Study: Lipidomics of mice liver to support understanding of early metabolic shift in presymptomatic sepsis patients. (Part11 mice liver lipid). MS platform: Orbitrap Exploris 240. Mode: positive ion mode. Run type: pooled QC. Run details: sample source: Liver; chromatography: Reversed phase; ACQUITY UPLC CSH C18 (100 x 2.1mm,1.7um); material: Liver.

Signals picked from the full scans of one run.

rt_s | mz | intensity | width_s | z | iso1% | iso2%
538 | 703.214 | 3.9e5 | 36 | - | - | -
539 | 798.601 | 2.6e6 | 14 | 1 | 48 | -
539 | 835.499 | 1.4e6 | 8 | - | - | -
539 | 835.520 | 1.4e6 | 8 | - | - | -
539 | 958.278 | 1.2e6 | 8 | - | - | -
539 | 1075.225 | 5.7e5 | 16 | 1 | 64 | -
539 | 907.689 | 4.6e5 | 7 | 1 | 52 | -
539 | 942.562 | 3.7e5 | 8 | - | - | -
540 | 886.341 | 2.1e6 | 8 | 1 | 80 | 74
540 | 990.562 | 1.2e6 | 8 | 1 | 52 | 33
540 | 436.778 | 8.4e5 | 9 | 2 | 78 | -
540 | 1018.556 | 8.1e5 | 8 | 1 | 71 | -
540 | 949.179 | 6.3e5 | 10 | - | - | -
540 | 914.539 | 5.9e5 | 7 | 1 | 56 | 53
540 | 845.590 | 5.4e5 | 8 | 1 | 79 | -
540 | 956.152 | 5.4e5 | 11 | - | - | -
540 | 892.652 | 5.3e5 | 8 | - | - | -
540 | 888.070 | 5.3e5 | 7 | - | - | -
540 | 300.145 | 5.1e5 | 91 | - | - | -
540 | 731.606 | 4.7e6 | 8 | 1 | 52 | 17
540 | 202.078 | 3.2e6 | 10 | 1 | 14 | -
540 | 744.590 | 2.5e6 | 9 | 1 | 51 | 15
540 | 918.554 | 1.8e6 | 9 | 1 | 54 | 27
540 | 968.295 | 1.4e6 | 8 | 1 | 76 | 73
540 | 908.239 | 7.9e5 | 9 | - | - | -
540 | 203.086 | 7.9e5 | 10 | - | - | -
540 | 986.540 | 6.4e5 | 10 | 1 | 75 | -
540 | 1050.203 | 5.6e5 | 12 | - | - | -
540 | 208.654 | 5.3e5 | 9 | - | - | -
540 | 993.569 | 4.8e5 | 8 | - | - | -
540 | 813.609 | 4.5e5 | 8 | - | - | -
540 | 208.904 | 3.3e5 | 8 | - | - | -
541 | 954.280 | 4.2e6 | 9 | - | - | -
541 | 955.282 | 4.1e6 | 9 | 1 | 92 | 50
541 | 1072.234 | 1.4e6 | 14 | - | - | -
541 | 924.571 | 1.4e6 | 9 | 1 | 64 | -
541 | 857.083 | 1.2e6 | 6 | 1 | 27 | -
541 | 912.218 | 9.4e5 | 12 | 1 | 63 | -
541 | 853.574 | 8.4e5 | 8 | 2 | 102 | -
541 | 931.200 | 6.0e5 | 10 | - | - | -
